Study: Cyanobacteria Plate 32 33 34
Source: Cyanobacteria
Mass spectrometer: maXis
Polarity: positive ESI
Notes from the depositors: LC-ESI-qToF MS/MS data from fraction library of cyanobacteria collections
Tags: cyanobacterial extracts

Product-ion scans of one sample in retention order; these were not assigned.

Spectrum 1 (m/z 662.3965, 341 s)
132.0812 4
138.0550 9
176.1439 26
177.1470 3
181.1098 6
185.0747 6
220.1345 100
221.1367 15
443.2689 3
662.3954 23

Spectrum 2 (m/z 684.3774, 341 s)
361.2332 1
473.2572 1
511.2744 2
529.2825 1
557.2766 1
585.3123 2
656.3821 2
657.3867 1
682.3565 2
684.3771 100

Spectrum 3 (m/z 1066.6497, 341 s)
220.1332 4
405.2629 100
406.2652 27
407.2678 4
684.3780 29
685.3799 12
686.3802 4

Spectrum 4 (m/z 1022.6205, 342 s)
176.1424 3
220.1345 5
361.2334 8
362.2402 4
663.3895 3
684.3763 100
685.3787 44
686.3807 16
687.3782 6

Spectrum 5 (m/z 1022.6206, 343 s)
220.1371 3
221.1310 3
361.2335 16
662.3959 3
663.3812 5
682.3718 3
684.3759 100
685.3810 45
686.3755 17
687.3802 7

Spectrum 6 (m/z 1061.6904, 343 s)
176.1432 8
220.1332 22
221.1367 3
400.3049 2
405.2619 100
406.2635 6
662.3947 19
663.3965 6
684.3779 32
685.3808 5

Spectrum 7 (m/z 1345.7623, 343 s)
176.1418 7
220.1352 14
221.1310 4
662.3992 10
663.3967 7
681.3707 5
684.3771 100
685.3780 43
686.3810 8
687.3831 5

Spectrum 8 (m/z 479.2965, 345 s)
91.0519 12
131.0827 12
141.0549 9
173.0814 6
221.1883 15
245.1016 6
303.2204 8
332.1855 9
461.2718 6
479.2967 100

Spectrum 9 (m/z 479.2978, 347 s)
105.0684 10
113.0554 9
123.0415 10
123.0796 9
128.0649 8
221.1956 8
225.1120 7
387.1662 9
447.3149 7
479.2971 100

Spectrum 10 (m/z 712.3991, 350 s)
205.0394 23
216.1330 28
347.2271 23
361.2351 26
370.1651 25
398.1855 24
413.2079 50
598.3459 73
599.3450 25
712.4060 100

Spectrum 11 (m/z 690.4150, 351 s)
125.0959 34
143.0704 56
175.0963 100
222.1488 38
299.1861 32
328.2274 38
346.2371 35
396.2378 78
516.3254 33
520.3265 49

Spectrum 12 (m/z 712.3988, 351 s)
205.0410 57
216.1362 22
248.0942 33
276.1125 46
344.1386 25
370.1563 19
398.1888 23
413.2106 75
598.3463 100
599.3532 22

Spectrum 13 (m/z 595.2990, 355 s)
95.0536 9
131.0857 9
141.0517 8
228.0605 11
309.1659 8
347.2213 7
350.0679 12
361.2323 13
565.2919 10
595.3013 100

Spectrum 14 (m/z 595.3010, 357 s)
137.0956 4
141.0535 6
379.2087 4
381.1889 5
410.2439 3
491.2588 7
529.2780 5
565.2863 5
567.2989 4
595.3007 100

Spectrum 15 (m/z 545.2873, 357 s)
111.0433 3
127.0334 3
171.0643 3
183.1151 5
189.0683 5
215.0887 6
454.2793 3
530.2577 4
543.2871 4
545.2859 100

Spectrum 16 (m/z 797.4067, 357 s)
168.1008 100
216.1011 22
219.1482 52
247.1436 52
347.1966 37
432.2488 99
433.2542 27
593.3332 86
594.3395 38
797.4023 17

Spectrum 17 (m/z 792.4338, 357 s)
168.1022 26
219.1488 8
247.1427 16
347.2006 13
347.2139 17
432.2467 20
593.3321 19
751.0785 10
790.4354 8
792.4326 100

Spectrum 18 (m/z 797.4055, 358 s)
168.1020 94
216.1021 31
219.1491 36
247.1436 63
347.1961 52
432.2497 100
433.2494 33
593.3334 81
594.3356 26
797.4034 16

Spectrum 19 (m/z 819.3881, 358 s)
168.1026 3
537.3119 3
555.2377 10
556.2449 3
587.3138 3
672.3152 3
698.2977 11
699.3090 3
816.4169 3
819.3875 100

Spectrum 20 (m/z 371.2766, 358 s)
119.0860 4
161.1294 4
171.1248 4
229.1572 14
268.2643 4
335.2971 5
351.3024 4
354.3000 8
369.2598 7
371.2769 100

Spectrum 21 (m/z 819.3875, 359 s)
168.1022 3
388.1603 3
555.2386 13
556.2463 4
672.3223 5
673.3227 3
698.2935 12
699.2988 6
817.4216 3
819.3884 100

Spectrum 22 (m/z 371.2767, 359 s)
119.0867 4
121.0662 6
131.0860 8
133.0994 4
173.0982 4
293.2065 4
336.2954 4
352.3176 5
369.2603 20
371.2759 100

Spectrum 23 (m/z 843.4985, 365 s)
135.0808 2
544.3127 3
565.3072 2
721.3901 2
727.4495 3
772.4650 6
773.4672 2
840.4916 2
841.5226 3
843.4988 100

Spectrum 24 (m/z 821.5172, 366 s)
134.0958 22
162.0913 43
183.1492 22
190.0863 34
211.1436 16
361.2480 25
519.3535 16
708.4345 16
819.3951 17
821.5157 100

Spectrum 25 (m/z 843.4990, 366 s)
301.1837 2
565.3019 3
659.3764 2
705.3949 3
722.3912 3
726.4575 3
727.4455 2
772.4554 6
773.4653 3
843.4974 100

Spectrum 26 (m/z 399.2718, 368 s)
186.1137 6
219.1502 5
271.1540 17
273.1796 4
296.2964 11
349.2811 5
366.1613 5
380.2805 5
397.2939 5
399.2716 100

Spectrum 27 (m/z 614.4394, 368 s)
161.0948 5
188.0503 6
254.0943 5
301.1361 8
320.2526 5
335.1224 7
572.3921 9
612.2883 6
612.4222 11
614.4394 100

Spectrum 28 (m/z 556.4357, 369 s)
109.1018 8
279.1553 30
279.1930 32
280.1586 11
280.1987 8
301.1413 100
302.1462 20
303.1472 6
553.2480 7
554.2473 7

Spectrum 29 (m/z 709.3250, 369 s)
205.0413 38
216.1365 49
248.0953 43
398.1905 48
413.2103 100
414.2172 28
422.1827 27
522.3126 97
707.4803 24
709.3217 51

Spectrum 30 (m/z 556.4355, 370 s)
105.0694 3
149.0301 4
279.1581 34
279.1937 40
280.1588 6
280.1920 7
301.1404 100
302.1451 19
347.2177 3
554.2672 4

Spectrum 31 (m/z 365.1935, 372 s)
105.0710 6
107.0856 3
149.1297 3
151.0750 3
161.1354 3
315.1969 3
333.2035 4
347.2209 18
348.2850 5
365.1935 100

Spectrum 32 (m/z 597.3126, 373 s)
141.0502 8
223.0919 7
301.1388 16
318.2051 7
319.2186 12
320.2532 14
565.2858 18
595.3011 91
595.3811 34
597.3113 100

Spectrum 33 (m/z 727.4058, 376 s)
115.0722 4
147.1162 4
189.0934 4
193.0840 3
347.2213 5
382.2060 3
431.2428 3
612.3597 5
725.4362 7
727.4048 100

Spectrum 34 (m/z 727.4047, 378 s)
129.0542 5
215.1063 5
270.1581 5
347.2238 7
612.3544 12
613.3568 8
723.4980 7
725.3775 6
725.4409 24
727.4048 100

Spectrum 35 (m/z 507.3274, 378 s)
134.0993 5
141.0573 6
193.0853 7
345.1479 5
365.1924 6
421.2141 11
504.2993 7
505.2711 7
507.3273 100

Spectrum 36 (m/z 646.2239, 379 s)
342.0680 6
363.0679 12
502.1620 100
503.1646 33
504.1595 19
505.1641 7
545.1669 8
546.1501 28
547.1540 9
646.2239 95

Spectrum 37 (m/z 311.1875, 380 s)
101.0168 10
103.0118 12
105.0721 8
175.1494 22
176.1528 6
192.1752 7
228.1511 100
229.1540 19
230.1477 47
277.2123 10

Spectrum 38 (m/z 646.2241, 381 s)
363.0664 15
499.1815 5
502.1629 100
503.1647 32
504.1588 19
545.1697 5
546.1539 25
547.1550 9
548.1541 5
646.2229 90

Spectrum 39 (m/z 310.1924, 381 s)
126.1253 12
147.1166 8
163.1449 7
175.1476 21
192.1770 7
228.1511 100
229.1545 19
230.1483 35
231.1532 6
310.1939 14

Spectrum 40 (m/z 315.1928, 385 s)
156.1425 3
183.1369 5
251.2360 3
299.2022 3
313.2120 12
315.1927 100

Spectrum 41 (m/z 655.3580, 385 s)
131.0858 6
151.1133 4
375.2442 6
376.2577 5
406.2488 4
623.3328 4
639.4110 4
652.2157 4
653.1860 4
655.3591 100

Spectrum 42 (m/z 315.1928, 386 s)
149.0194 4
149.0624 9
183.1370 5
255.2090 5
296.2606 4
299.1989 11
313.2114 23
315.1927 100

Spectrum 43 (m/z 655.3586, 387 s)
141.0555 4
181.1097 4
224.1622 4
225.1119 6
375.2516 7
376.2495 4
529.1227 4
603.3517 4
653.3884 9
655.3604 100

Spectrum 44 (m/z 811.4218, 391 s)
168.1019 100
186.1126 23
216.1020 18
233.1638 35
261.1593 46
446.2653 66
447.2682 23
607.3491 50
608.3514 23
811.4215 25

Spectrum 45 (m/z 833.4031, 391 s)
154.0837 1
473.2011 2
555.2408 5
556.2427 3
573.2520 5
574.2517 4
686.3356 14
687.3370 6
688.3373 3
833.4044 100

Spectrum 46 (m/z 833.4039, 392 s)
301.1512 1
473.1933 2
555.2400 5
556.2404 2
573.2502 6
574.2540 3
686.3333 13
687.3368 5
688.3375 2
833.4035 100

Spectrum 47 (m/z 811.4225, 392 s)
168.1020 100
186.1122 20
216.1020 15
233.1650 25
261.1601 45
446.2654 60
447.2679 14
607.3493 42
608.3530 19
811.4210 28

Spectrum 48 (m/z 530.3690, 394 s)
121.0650 14
133.0855 7
165.0918 5
233.1900 7
315.1816 20
427.3047 27
428.3084 8
491.1681 18
492.1722 5
530.3699 100

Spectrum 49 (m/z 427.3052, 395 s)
121.0645 14
133.0845 16
165.0910 22
177.1125 11
209.1153 13
277.2151 14
315.1799 100
316.1829 13
324.3256 10
427.3036 31

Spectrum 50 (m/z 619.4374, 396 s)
172.0786 14
195.0049 15
212.0318 60
311.0993 50
352.0598 27
357.1053 100
451.1293 34
479.1246 19
497.1345 98
619.4387 24

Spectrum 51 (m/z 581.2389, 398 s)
134.0933 10
501.2252 26
502.2336 9
503.2120 28
504.2104 9
519.2374 17
520.2419 11
563.2306 12
579.3469 51
581.2369 100

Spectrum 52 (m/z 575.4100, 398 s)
105.0704 5
131.0692 7
133.0903 5
155.1053 5
225.1108 7
261.1540 5
347.2136 12
471.3311 8
556.4326 9
575.4132 100

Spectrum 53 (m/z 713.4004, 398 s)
128.0784 7
335.1778 6
347.2221 7
376.2312 7
572.4026 7
600.3593 11
709.4960 7
710.3614 6
710.4960 8
713.4009 100

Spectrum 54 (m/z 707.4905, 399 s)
107.0850 3
123.0857 4
141.0550 5
199.0924 3
213.1109 4
287.1630 3
659.3857 3
704.4656 4
704.5343 4
707.4893 100

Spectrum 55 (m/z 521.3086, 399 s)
155.0285 3
182.1523 3
188.0514 3
372.3222 3
390.3354 4
485.2917 2
486.3926 3
504.3980 2
519.3272 14
521.3079 100

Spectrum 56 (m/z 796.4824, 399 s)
479.2538 4
645.3084 2
647.3224 3
669.3875 7
673.2930 3
793.5157 3
794.3910 14
794.4838 3
794.5818 3
796.4830 100

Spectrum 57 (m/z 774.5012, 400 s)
120.0800 9
194.1178 18
196.1329 100
197.1353 13
212.1295 8
214.1431 15
269.1631 8
295.1479 15
297.1566 9
774.4999 51

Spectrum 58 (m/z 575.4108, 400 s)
133.0832 5
233.1852 6
277.2105 4
295.1801 5
323.2058 8
347.2237 4
359.2026 5
387.2469 4
573.3865 7
575.4125 100

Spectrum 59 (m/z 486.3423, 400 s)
121.0645 26
165.0896 16
233.1881 12
235.0975 6
271.1537 76
272.1569 10
383.2781 48
384.2808 14
401.1192 7
486.3422 100

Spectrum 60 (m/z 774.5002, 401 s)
122.0951 13
186.1510 10
194.1173 21
196.1328 100
197.1365 11
214.1452 9
295.1449 9
297.1578 19
341.2446 10
774.5019 65

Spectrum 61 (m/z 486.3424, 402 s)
121.0646 29
165.0914 15
271.1543 94
272.1579 13
383.2784 46
384.2809 19
401.1224 12
453.2841 13
469.1856 12
486.3416 100

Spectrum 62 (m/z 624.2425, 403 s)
172.0798 23
195.0041 21
212.0310 61
311.0991 45
357.1054 53
451.1270 26
497.1347 100
498.1380 31
622.0286 45
624.2409 58

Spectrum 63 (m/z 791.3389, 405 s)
220.0936 5
368.0660 6
490.2538 4
676.2560 33
677.2574 11
678.2542 28
679.2559 12
680.2546 5
789.3411 95
791.3399 100

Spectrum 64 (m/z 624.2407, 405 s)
212.0318 42
311.0996 32
352.0593 19
357.1035 68
451.1265 25
497.1343 82
498.1364 27
621.4421 20
622.0287 100
624.2432 39

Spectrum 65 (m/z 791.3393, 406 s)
220.0928 5
366.0696 4
490.2533 4
676.2566 31
677.2575 12
678.2535 22
679.2569 12
680.2579 3
789.3415 69
791.3409 100

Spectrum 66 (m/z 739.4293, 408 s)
259.1665 6
288.1528 8
359.1942 7
465.2941 11
626.3766 24
627.3840 12
718.4907 9
719.4847 7
737.4255 10
739.4341 100

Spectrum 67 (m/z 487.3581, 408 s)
117.0748 6
121.0643 7
188.0529 6
221.1870 7
235.0988 10
271.1533 17
383.2758 9
401.1236 6
469.1864 8
487.3592 100

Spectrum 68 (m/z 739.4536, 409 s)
234.1067 10
288.1552 9
470.1801 4
612.3605 7
626.3769 42
627.3807 18
718.4734 5
725.4453 4
737.4661 5
739.4584 100

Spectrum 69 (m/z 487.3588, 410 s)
121.0642 8
129.0657 5
188.0559 6
221.1879 10
271.1513 19
383.2810 6
401.1165 6
453.2823 12
469.1792 9
487.3601 100

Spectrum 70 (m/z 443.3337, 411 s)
121.0653 8
149.0960 4
162.0763 4
165.0908 7
223.1942 4
227.1283 34
228.1332 5
251.1285 4
441.2219 4
443.3339 100

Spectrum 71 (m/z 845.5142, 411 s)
113.0579 6
173.1285 6
194.1073 7
209.1149 5
483.2510 4
493.2772 6
774.4719 8
842.4805 4
843.4692 7
845.5132 100

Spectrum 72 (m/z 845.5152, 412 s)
213.1636 5
315.1654 7
316.1676 9
493.2757 15
774.4749 6
775.4782 5
841.4704 8
842.4762 8
843.3653 6
845.5156 100

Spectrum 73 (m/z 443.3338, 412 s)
121.0616 5
146.1118 4
163.1451 3
209.0939 3
221.1913 4
227.1286 11
228.1320 4
423.3258 3
441.3255 3
443.3342 100

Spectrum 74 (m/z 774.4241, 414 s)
120.0796 34
122.0964 57
269.1639 64
297.1597 100
298.1601 36
444.2285 44
478.2702 60
593.3091 45
646.3452 68
647.3466 36

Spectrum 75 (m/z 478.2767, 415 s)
137.0955 7
163.1185 6
177.1152 7
197.1380 4
221.1892 7
239.1211 6
265.1760 6
283.1743 7
465.3770 16
478.2775 100

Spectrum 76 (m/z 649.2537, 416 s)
133.0644 21
212.0287 34
311.0981 19
357.1036 38
477.1414 23
505.1377 29
523.1500 100
524.1531 25
525.1481 28
649.2562 32

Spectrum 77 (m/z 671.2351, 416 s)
221.1881 5
315.1623 7
420.0829 5
512.1546 6
528.1772 37
529.1807 12
572.1671 15
615.4802 5
669.4174 8
671.2360 100

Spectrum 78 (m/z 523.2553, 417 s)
103.0204 1
133.0846 1
145.0686 1
147.0648 1
187.1162 1
221.1365 1
323.1738 1
509.4046 1
521.3152 2
523.2549 100

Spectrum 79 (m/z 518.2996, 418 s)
103.0202 13
145.0680 38
147.0477 25
189.0955 17
191.0739 15
233.1189 29
239.0954 16
321.1727 100
322.1730 19
518.2991 9

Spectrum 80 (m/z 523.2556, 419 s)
105.0691 1
177.1085 1
182.1535 1
322.1789 1
324.1651 1
505.4150 1
509.4040 2
521.3057 2
521.3516 1
523.2556 100

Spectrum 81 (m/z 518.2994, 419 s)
103.0215 9
145.0678 27
147.0475 16
189.0929 11
191.0729 9
222.0843 8
233.1191 19
265.1115 8
321.1723 100
322.1747 29

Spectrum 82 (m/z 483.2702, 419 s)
105.0699 5
121.0636 5
177.1101 4
271.1562 3
283.1730 5
465.3780 9
466.3799 7
480.2302 25
481.2263 25
483.2720 100

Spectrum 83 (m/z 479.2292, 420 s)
131.0873 1
160.1208 1
189.0949 1
267.2082 1
277.1443 1
359.2597 1
465.3777 1
477.2843 1
477.3167 1
479.2298 100

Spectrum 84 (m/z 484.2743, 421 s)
133.0858 8
183.2103 7
271.1522 9
283.1743 20
465.3744 24
466.4388 7
481.2283 100
482.2283 57
482.4031 9
484.2737 64

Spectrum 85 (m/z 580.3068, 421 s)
149.0239 8
209.1094 7
272.1245 13
318.1125 10
321.1845 8
345.1408 7
459.3225 18
460.3215 11
577.4189 14
580.3066 100

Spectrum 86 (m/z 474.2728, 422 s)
103.0218 6
145.0680 15
147.0455 16
189.0928 50
190.0944 6
221.0817 10
235.1008 9
239.0932 5
277.1458 100
278.1471 17

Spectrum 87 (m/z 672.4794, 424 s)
259.1701 21
315.1908 7
347.2154 11
361.2513 8
528.1752 9
669.3920 14
669.4394 9
670.4065 10
670.4579 7
672.4800 100

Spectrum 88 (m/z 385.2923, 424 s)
141.0537 37
159.0640 18
211.2044 14
285.2421 96
286.2438 16
299.1628 17
315.1941 13
369.2648 100
370.2670 13
385.2923 99

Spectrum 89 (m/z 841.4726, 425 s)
100.1137 4
115.0731 6
347.2194 4
373.2002 5
409.2633 4
484.2809 4
822.4435 4
838.4157 5
839.4403 9
841.4743 100

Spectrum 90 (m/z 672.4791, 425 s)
131.0851 7
259.1680 12
347.2225 6
363.0930 6
528.1766 17
529.1812 5
572.1603 12
669.4017 6
670.4585 6
672.4795 100

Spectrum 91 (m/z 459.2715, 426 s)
135.0781 6
143.0827 5
145.0985 6
171.1149 4
189.0934 6
267.2140 6
285.2229 8
443.2779 5
457.3022 7
459.2702 100

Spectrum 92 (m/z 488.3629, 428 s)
119.0857 10
156.1356 6
175.1445 6
221.1909 8
267.2073 7
485.2786 41
486.2801 13
486.3412 11
486.3969 6
488.3638 100

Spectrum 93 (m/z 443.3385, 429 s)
141.0544 1
261.1308 3
262.1338 1
443.3376 100

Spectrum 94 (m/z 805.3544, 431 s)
234.1124 8
366.0701 8
368.0659 5
690.2730 34
691.2731 19
692.2710 31
693.2720 13
784.3740 6
803.3565 100
805.3566 91

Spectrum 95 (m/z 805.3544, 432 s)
234.1104 5
368.0649 5
690.2741 27
691.2740 12
692.2700 36
693.2734 10
784.3687 4
803.3560 76
803.4495 4
805.3539 100

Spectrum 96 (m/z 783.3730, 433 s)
100.1124 37
170.1162 22
180.1023 24
198.1119 17
228.1585 50
297.2175 30
311.1956 21
456.3064 12
781.3751 80
783.3743 100

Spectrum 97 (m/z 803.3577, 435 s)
220.0933 4
228.1590 5
366.0671 4
690.2728 31
691.2746 10
692.2710 27
693.2734 7
783.3742 12
784.3772 6
803.3571 100

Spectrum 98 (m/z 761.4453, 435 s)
276.1595 7
337.2082 7
348.2283 7
374.2996 7
385.2386 6
409.2605 28
648.3595 35
649.3638 23
650.3704 9
761.4474 100

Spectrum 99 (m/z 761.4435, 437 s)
191.0521 8
276.1602 16
376.2512 8
390.2184 9
409.2558 14
459.2726 8
648.3626 30
649.3596 17
759.4969 12
761.4460 100

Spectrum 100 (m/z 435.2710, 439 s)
133.0853 14
141.0560 9
163.1474 8
177.1124 8
239.1489 95
243.2107 16
261.2206 13
419.2784 11
421.3505 10
435.2720 100

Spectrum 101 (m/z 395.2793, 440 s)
133.0860 17
141.0541 12
151.0951 3
169.0967 3
177.1138 8
195.1230 100
196.1260 13
377.3252 10
378.3249 5
395.2794 25

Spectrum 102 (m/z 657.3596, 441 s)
157.0966 20
206.1190 15
206.1537 77
230.1622 26
248.1750 23
535.3261 84
536.3278 22
640.4592 19
655.3860 24
657.3601 100

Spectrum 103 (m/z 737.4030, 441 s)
111.0418 8
155.0697 7
171.0613 12
199.0911 7
218.1142 8
409.2547 8
435.2704 10
734.4435 8
735.4821 7
737.4023 100

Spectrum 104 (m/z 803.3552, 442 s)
297.2159 11
325.2122 9
690.2730 41
691.2737 18
692.2711 33
693.2712 12
783.3695 21
784.3831 10
801.5084 9
803.3539 100

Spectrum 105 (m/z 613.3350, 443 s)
149.1348 4
155.0677 5
168.0662 3
379.1647 5
491.2979 91
492.2992 28
493.3056 5
610.3434 4
611.3998 4
613.3368 100

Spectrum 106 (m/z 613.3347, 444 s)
117.0675 3
171.0620 4
215.0879 5
228.1469 5
311.2591 3
491.2964 77
492.2990 29
493.2960 9
611.3159 3
613.3342 100

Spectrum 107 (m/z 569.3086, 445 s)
155.0723 5
371.2269 7
447.2715 70
448.2782 17
449.2745 6
526.3494 5
551.5233 5
553.4262 9
554.3696 4
569.3073 100

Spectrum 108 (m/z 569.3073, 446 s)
129.0716 6
171.0606 6
223.0920 7
264.1919 8
419.2957 6
447.2708 79
448.2747 35
448.3457 6
449.2715 7
569.3063 100

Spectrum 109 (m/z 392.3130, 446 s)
133.0863 13
177.1106 10
195.1232 100
196.1265 5
236.1644 4
262.1786 4
263.1782 3
377.3256 56
378.3292 9
392.3131 9

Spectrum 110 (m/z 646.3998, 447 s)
105.0695 56
171.0625 22
199.0961 20
315.1773 26
419.2417 86
420.2413 23
523.3062 99
524.3093 29
627.3682 48
644.3944 100

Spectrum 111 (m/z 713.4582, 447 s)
203.1377 7
262.1709 5
392.3158 8
405.2597 5
602.3796 23
603.3708 6
694.4731 6
710.4347 6
711.4365 7
713.4563 100

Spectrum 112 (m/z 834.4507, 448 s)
147.1129 6
149.0943 6
169.1014 6
184.0685 7
218.1493 7
369.2500 7
392.3132 7
435.2108 13
605.2193 6
834.4546 100

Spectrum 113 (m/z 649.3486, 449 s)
111.0405 10
127.0342 9
156.0746 9
171.0615 9
199.0955 7
344.1701 11
345.1669 7
348.2909 7
647.3723 9
649.3494 100

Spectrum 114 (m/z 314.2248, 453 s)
95.0846 1
100.0746 3
129.0723 1
149.0582 1
196.2072 1
232.1841 1
272.2205 1
278.2418 1
312.2550 1
314.2248 100

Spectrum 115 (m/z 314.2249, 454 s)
91.0519 1
100.0767 1
123.1129 1
133.1014 1
175.1483 1
196.2074 1
201.1642 1
232.1871 1
245.2284 1
314.2252 100

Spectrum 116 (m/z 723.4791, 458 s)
161.0634 10
325.2110 10
355.2242 49
356.2294 11
371.2184 12
373.2350 100
374.2379 16
374.3011 65
375.3069 14
423.2715 25

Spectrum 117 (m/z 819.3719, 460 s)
220.0958 10
366.0658 7
504.2695 9
690.2745 32
691.2791 10
692.2736 37
693.2662 15
817.3742 84
817.4847 7
819.3734 100

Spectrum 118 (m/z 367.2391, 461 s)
156.1364 6
172.1121 5
325.2115 8
327.2321 4
343.2179 2
347.2161 4
351.2863 1
367.2391 100
